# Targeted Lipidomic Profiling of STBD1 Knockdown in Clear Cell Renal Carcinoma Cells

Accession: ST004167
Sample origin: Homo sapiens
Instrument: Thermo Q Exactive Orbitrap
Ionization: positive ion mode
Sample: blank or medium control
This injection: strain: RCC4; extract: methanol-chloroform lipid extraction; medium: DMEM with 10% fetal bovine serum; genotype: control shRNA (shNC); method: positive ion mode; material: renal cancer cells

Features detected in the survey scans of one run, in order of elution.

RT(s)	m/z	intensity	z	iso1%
401	538.5205	1.9e4	-	-
401	635.4855	1.9e4	-	-
401	1191.6690	1.8e4	-	-
402	459.2494	2.0e4	-	-
404	311.2580	3.4e4	-	-
406	803.5235	5.5e4	1	50
407	442.3544	2.4e5	1	28
407	449.3607	2.7e4	-	-
407	1022.6637	1.9e4	-	-
409	600.5571	9.3e4	1	39
409	622.5389	4.9e4	-	-
409	623.5044	2.8e4	-	-
409	785.5125	2.0e4	1	54
410	697.5260	9.0e4	1	40
410	614.5030	5.0e4	1	45
410	1182.6740	3.0e4	1	68
410	765.5140	2.0e4	-	-
412	1112.5957	8.8e4	1	70
412	566.4187	5.1e4	1	36
412	801.5992	4.3e4	-	-
412	834.5943	2.4e4	-	-
412	1196.6904	2.3e4	-	-
414	563.5493	6.2e4	-	-
414	778.5386	4.8e4	1	60
414	776.5795	2.1e4	1	67
414	387.2892	1.9e4	-	-
415	366.3731	1.7e5	1	23
415	340.3574	1.2e5	-	-
415	649.5195	7.0e4	1	39
415	217.1045	3.4e4	-	-
415	261.1307	3.3e4	-	-
415	469.3289	3.3e4	1	31
415	909.5505	2.7e4	-	-
415	926.5751	2.5e4	-	-
417	1380.7995	4.6e4	1	73
417	304.2999	3.2e4	-	-
417	804.6106	2.7e4	1	54
417	931.5305	1.9e4	-	-
419	1358.8177	8.2e4	1	75
419	549.4881	5.7e4	1	30
419	750.5648	5.2e4	1	42
419	809.5172	1.9e4	-	-
420	429.0890	1.8e5	1	37
420	368.3524	1.7e5	1	27
420	700.4890	1.2e5	1	47
420	640.5157	9.4e4	1	52
420	497.5406	5.3e4	-	-
420	768.4764	4.0e4	-	-
420	467.1024	2.5e4	-	-
420	760.5843	2.1e4	-	-
422	567.5827	2.2e5	1	38
422	723.5416	1.9e5	1	37
422	791.5289	3.6e4	1	50
422	449.1143	3.3e4	-	-
422	466.1413	2.3e4	-	-
422	536.1661	2.1e4	1	48
423	464.4466	3.4e5	1	48
423	482.4571	1.1e5	-	-
423	1155.7373	6.4e4	1	88
423	483.4617	6.0e4	-	-
423	804.5543	5.2e4	1	53
423	1177.7195	4.8e4	1	51
423	520.4131	3.6e4	-	-
423	540.5353	3.3e4	1	30
423	860.6095	3.3e4	-	-
423	882.5908	2.1e4	-	-
423	1199.7014	2.1e4	-	-
425	854.5702	3.0e4	1	67
425	859.5258	2.7e4	-	-
427	599.5041	1.3e5	1	43
427	881.5151	4.9e4	1	40
427	857.5152	3.8e4	-	-
427	876.5608	3.8e4	1	43
427	903.4983	3.6e4	-	-
427	684.4838	3.2e4	-	-
427	337.2736	2.7e4	-	-
428	575.5035	9.4e4	1	46
428	835.5324	4.1e4	1	37
428	879.4976	2.5e4	-	-
430	801.5987	8.8e4	1	53
430	727.5071	4.2e4	-	-
430	453.1671	4.0e4	-	-
432	874.5572	1.3e5	1	59
432	438.5032	8.5e4	1	41
432	657.6501	6.8e4	1	47
432	495.5250	4.6e4	-	-
432	424.3634	4.3e4	-	-
432	834.5285	3.0e4	-	-
432	239.2247	2.8e4	-	-
432	477.3796	2.7e4	-	-
432	281.1381	2.4e4	-	-
432	355.2475	2.1e4	-	-
432	327.2164	2.0e4	-	-
432	304.8956	1.7e4	-	-
433	907.5304	2.2e5	1	57
433	885.5488	2.2e5	1	43
433	902.5755	2.1e5	1	64
433	929.5126	1.7e5	1	62
433	754.5353	8.8e4	1	39
433	700.5182	7.7e4	1	45
433	556.5114	6.0e4	-	-
433	352.8973	4.7e4	-	-
433	665.5110	4.4e4	-	-
433	283.1750	4.2e4	-	-
433	241.2159	3.9e4	-	-
433	295.9562	3.8e4	-	-
433	291.1939	2.7e4	-	-
433	441.2974	2.7e4	-	-
433	272.2579	2.7e4	-	-
433	363.2892	2.6e4	-	-
433	234.2215	2.5e4	-	-
433	272.9442	2.4e4	-	-
433	221.1534	2.4e4	-	-
433	285.1696	2.3e4	-	-
433	523.4723	2.3e4	-	-
433	263.2368	2.2e4	-	-
433	680.4793	2.2e4	-	-
433	502.3745	1.9e4	-	-
433	298.2738	1.9e4	-	-
433	312.2530	1.8e4	-	-
433	208.0967	1.8e4	-	-
433	291.2722	1.8e4	-	-
433	223.1327	1.8e4	-	-
435	726.5033	1.1e5	-	-
435	651.5354	8.5e4	1	41
435	796.5641	7.0e4	-	-
435	237.1847	5.9e4	-	-
435	550.4599	5.9e4	-	-
435	283.2265	5.9e4	-	-
435	528.4981	5.7e4	-	-
435	794.4919	4.5e4	-	-
435	997.4998	4.2e4	-	-
435	738.5649	4.1e4	-	-
435	384.3340	3.6e4	-	-
435	283.2628	3.3e4	-	-
435	753.6130	3.3e4	-	-
435	729.5267	3.1e4	-	-
435	220.2056	2.6e4	-	-
435	292.2269	2.6e4	-	-
435	330.2638	2.5e4	-	-
435	213.1121	2.2e4	-	-
435	201.1120	2.2e4	-	-
435	385.3503	2.1e4	-	-
435	371.2429	1.9e4	-	-
435	380.3367	1.8e4	-	-
435	354.8943	1.8e4	-	-
435	225.1482	1.8e4	-	-
435	271.1902	1.8e4	-	-
435	792.5551	1.7e4	-	-
436	681.4723	2.5e5	1	51
436	703.4544	2.1e5	1	49
436	694.5229	2.1e5	1	43
436	768.5779	1.9e5	-	-
436	547.3998	1.7e5	-	-
436	719.4285	1.5e5	1	54
436	782.5926	1.4e5	1	53
436	726.5345	1.0e5	-	-
436	725.5100	9.1e4	-	-
436	511.5035	9.1e4	-	-
436	529.3882	6.2e4	-	-
436	672.5424	6.2e4	-	-
436	413.3257	5.6e4	-	-
436	654.5299	5.2e4	-	-
436	754.5658	5.2e4	-	-
436	475.2978	3.5e4	-	-
436	967.6729	3.3e4	2	115
436	933.5452	2.9e4	-	-
436	325.2735	2.7e4	-	-
436	614.5726	2.6e4	-	-
436	989.6864	2.3e4	2	122
436	299.1853	2.2e4	-	-
436	233.1533	2.0e4	-	-
436	734.4967	2.0e4	-	-
436	341.2682	1.9e4	-	-
436	211.1690	1.8e4	-	-
436	208.1332	1.7e4	-	-
436	310.2357	1.7e4	-	-
439	677.5595	2.1e5	1	36
439	699.5412	3.9e4	-	-
439	1138.7567	3.1e4	-	-
439	498.9014	2.0e4	-	-
441	928.5597	1.5e5	1	89
441	942.5770	1.5e5	1	74
441	863.4384	1.2e5	1	64
441	707.3828	1.0e5	1	51
441	899.5097	1.0e5	1	75
441	573.3098	8.1e4	1	47
441	885.4932	5.1e4	-	-
441	914.5452	4.9e4	1	62
441	886.5094	4.8e4	1	68
441	879.4126	3.2e4	1	65
441	841.4567	3.1e4	-	-
441	549.4879	2.6e4	-	-
441	427.2515	2.1e4	-	-
443	613.6247	1.5e5	1	42
443	601.5197	8.4e4	-	-
443	883.5312	2.3e4	-	-
443	760.5151	2.1e4	-	-
443	861.5497	2.1e4	-	-
443	884.5347	2.1e4	-	-
